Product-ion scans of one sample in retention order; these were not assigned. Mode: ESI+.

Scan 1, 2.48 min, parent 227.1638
      mass     I(rel)
---------------------
   109.101       1000
   151.112        585
   123.080        317
   209.153        310
   127.112        293
   191.143        179
   125.096        174
   133.101        162
   149.132        148
   173.132        146
   121.101        128
   107.086        114
   169.122         93
   127.075         75

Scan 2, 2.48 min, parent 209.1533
      mass     I(rel)
---------------------
   151.112       1000
   123.080        854
   209.153        534
   133.101        411
   191.143        331
   121.101        320
   149.059        277
   109.101        270
   149.132        261
   173.132        249
   177.054        237
   121.065        233
   107.086        217
   163.111        183

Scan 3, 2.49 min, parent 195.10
      mass     I(rel)
---------------------
   149.096       1000
   195.101        849
   131.085        508
   121.101        482
   135.080        335
   107.086        327
   107.049        319
   177.091        301
   163.075        247
   167.107        230
   149.023        185
   135.117        182
   105.070        176
   121.065        169

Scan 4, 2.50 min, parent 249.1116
      mass     I(rel)
---------------------
   249.112       1000
   187.075        254
   159.080        254
   189.091        156
   161.096        126
   131.086        119
   204.078        118
   231.101        110
   129.070         64
   171.080         63
   157.065         61
   216.078         49
   221.117         48
   189.127         39

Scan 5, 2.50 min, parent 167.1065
      mass     I(rel)
---------------------
   121.101       1000
   107.086        722
   167.107        699
   105.034        497
   149.096        458
   109.065        309
   125.096        286
   149.132        277
   131.085        168
   139.112        168
   123.081        167
   139.075        137
   123.117        127
   109.101        123

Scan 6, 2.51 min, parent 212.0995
      mass     I(rel)
---------------------
   150.063       1000
   106.037        402
   105.034        252
   149.060        250
   181.101         25
   120.081         22

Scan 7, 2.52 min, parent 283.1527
      mass     I(rel)
---------------------
   283.152       1000
   265.143        449
   223.132        271
   247.132        223
   205.122        187
   165.091        171
   107.086        138
   163.112        136
   183.102        127
   109.065        114
   101.060        113
   125.060        108
   123.080        106
   187.112         95

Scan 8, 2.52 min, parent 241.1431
      mass     I(rel)
---------------------
   121.101       1000
   123.081        961
   205.122        936
   183.101        900
   107.086        894
   125.096        887
   165.091        852
   223.132        818
   163.112        727
   181.122        614
   194.944        609
   137.096        606
   241.140        602
   109.065        571

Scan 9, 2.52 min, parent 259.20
      mass     I(rel)
---------------------
   146.117       1000
   160.133        902
   158.096        862
   185.165        173
   216.101         91
   259.202         68
   168.081         62
   242.117         56
   107.049         48
   102.055         46
   174.091         31
   199.076         30
   143.072         29
   135.044         28

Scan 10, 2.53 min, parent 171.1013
      mass     I(rel)
---------------------
   125.096       1000
   107.086        725
   135.080        139
   111.081         93
   101.096         63
   153.091         48
   171.101         44
   109.101         41

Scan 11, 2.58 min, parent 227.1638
      mass     I(rel)
---------------------
   125.096       1000
   151.112        528
   109.101        442
   123.081        366
   209.153        361
   191.143        200
   133.101        178
   173.132        161
   127.112        137
   107.086        118
   149.132        113
   121.101        108
   169.122         87
   153.091         86

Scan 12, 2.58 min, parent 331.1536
      mass     I(rel)
---------------------
   151.075       1000
   137.060        563
   227.106        526
   255.101        474
   189.091        372
   163.075        314
   285.112        285
   253.122        240
   287.127        192
   253.086        179
   149.060        173
   195.080        158
   223.075        142
   157.064        128

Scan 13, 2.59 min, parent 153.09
      mass     I(rel)
---------------------
   107.086       1000
   153.091        793
   135.080        699
   111.081        584
   125.096        516
   135.117        420
   109.101        182
   117.070        154
   109.065        143
   111.044         82
   125.060         54
   105.070         52
   107.049         39
   111.969         31

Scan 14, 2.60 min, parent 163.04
      mass     I(rel)
---------------------
   139.982       1000
   163.039        564
   135.044        265
   145.028        202
   116.966        165
   117.034        101
   131.049         45
   119.002         31
   107.049         29
   100.991         26

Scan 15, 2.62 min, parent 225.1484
      mass     I(rel)
---------------------
   207.138       1000
   137.096        242
   149.096        139
   189.127        126
   225.147         71
   165.127         62
   123.080         58
   127.075         57
   147.117         54
   119.086         46
   161.096         45
   107.086         40
   109.065         39
   121.101         33

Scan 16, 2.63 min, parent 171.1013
      mass     I(rel)
---------------------
   125.096       1000
   107.086        682
   111.081        102
   135.080         93
   101.096         68
   117.070         48
   153.091         42
   105.070         36
   109.065         34

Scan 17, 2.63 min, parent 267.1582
      mass     I(rel)
---------------------
   209.117       1000
   267.157        518
   249.148        219
   191.106        172
   167.107        132
   149.096        122
   189.127        111
   231.137        110
   207.138         87
   125.060         82
   121.101         80
   249.112         79
   123.081         73
   101.060         70

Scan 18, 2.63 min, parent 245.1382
      mass     I(rel)
---------------------
   125.096       1000
   189.112        570
   245.138        357
   227.127        259
   171.101        248
   107.086        190
   135.080        101
   153.091         91
   143.106         64
   143.070         58
   197.129         44
   163.111         37
   121.101         33
   109.101         31

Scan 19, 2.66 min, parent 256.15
      mass     I(rel)
---------------------
   105.034       1000
   163.028        600
   143.036        502
   245.069        435
   227.058        163
   149.060        152
   152.041        144
   181.038        106
   145.017        100
   171.049         85
   106.037         83
   237.064         77
   221.117         75
   197.012         68

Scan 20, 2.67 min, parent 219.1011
      mass     I(rel)
---------------------
   189.091       1000
   219.101        988
   105.034        589
   201.091        433
   174.067        325
   159.080        312
   163.028        279
   131.085        221
   157.065        141
   141.070        115
   169.064        114
   175.075        105
   191.106         88
   129.070         88

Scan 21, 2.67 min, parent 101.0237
      mass     I(rel)
---------------------
   101.024       1000
   101.060        178
   101.079        101

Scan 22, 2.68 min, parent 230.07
      mass     I(rel)
---------------------
   105.034       1000
   197.012        368
   163.028        307
   149.060        182
   207.054        140
   215.023        131
   179.001        108
   145.017         73
   181.038         73
   110.105         58
   119.002         39
   109.102         38
   106.037         31
   136.047         25

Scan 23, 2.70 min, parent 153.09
      mass     I(rel)
---------------------
   107.086       1000
   153.091        926
   125.096        837
   111.081        820
   135.080        721
   135.117        296
   117.070        171
   109.065        155
   109.101        142
   111.044        125
   107.049         63
   125.060         59
   105.070         38
   121.028         33

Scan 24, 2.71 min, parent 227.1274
      mass     I(rel)
---------------------
   227.127       1000
   121.101        634
   163.112        600
   125.096        566
   107.086        363
   181.122        316
   145.101        287
   109.102        277
   135.117        270
   191.106        270
   189.112        248
   167.071        226
   123.080        222
   209.117        183

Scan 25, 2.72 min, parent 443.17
      mass     I(rel)
---------------------
   273.023       1000
   291.034        940
   149.059        790
   233.078        671
   247.008        263
   105.034        176
   187.008        123
   339.091         90
   295.101         57
   303.069         43
   220.992         43
   273.071         28
   229.046         28
   319.132         26

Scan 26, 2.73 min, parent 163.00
      mass     I(rel)
---------------------
   139.982       1000
   116.966        264
   105.034        137
   131.049         84
   135.044         75
   145.028         54
   119.002         42
   145.101         30
   103.054         27
   107.086         27
   117.034         26
   135.080         25
   145.065         24
   100.991         23

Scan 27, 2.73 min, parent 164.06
      mass     I(rel)
---------------------
   140.982       1000
   139.982        292
   117.966        237
   116.966        143
   106.037        131
   132.052        102
   123.044         94
   146.031         45
   105.034         44
   141.049         38
   146.105         29
   104.058         24
   132.044         24
   118.073         22

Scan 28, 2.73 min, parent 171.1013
      mass     I(rel)
---------------------
   125.096       1000
   107.086        734
   135.080        120
   101.096         65
   111.081         60
   105.070         29
   117.070         28

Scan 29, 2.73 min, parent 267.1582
      mass     I(rel)
---------------------
   209.117       1000
   249.148        333
   191.106        244
   267.157        212
   167.106        200
   231.138        170
   149.096        164
   207.138        162
   189.127        162
   123.080        145
   125.060        122
   121.101         99
   111.081         81
   141.091         79

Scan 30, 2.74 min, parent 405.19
      mass     I(rel)
---------------------
   167.070       1000
   193.086        243
   163.075        180
   161.059        106
   181.086         60
   131.049         57
   107.049         46
   151.075         36
   187.075         32
   133.065         31
   179.070         29
   137.059         28
   405.189         28
   219.101         25

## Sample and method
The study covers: Homo sapiens, Felis catus
Mass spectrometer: qExactive
Method: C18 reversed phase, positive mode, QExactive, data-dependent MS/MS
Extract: 70% methanol swab extract
Study: Fermentation Festival Samples GNPS
Repository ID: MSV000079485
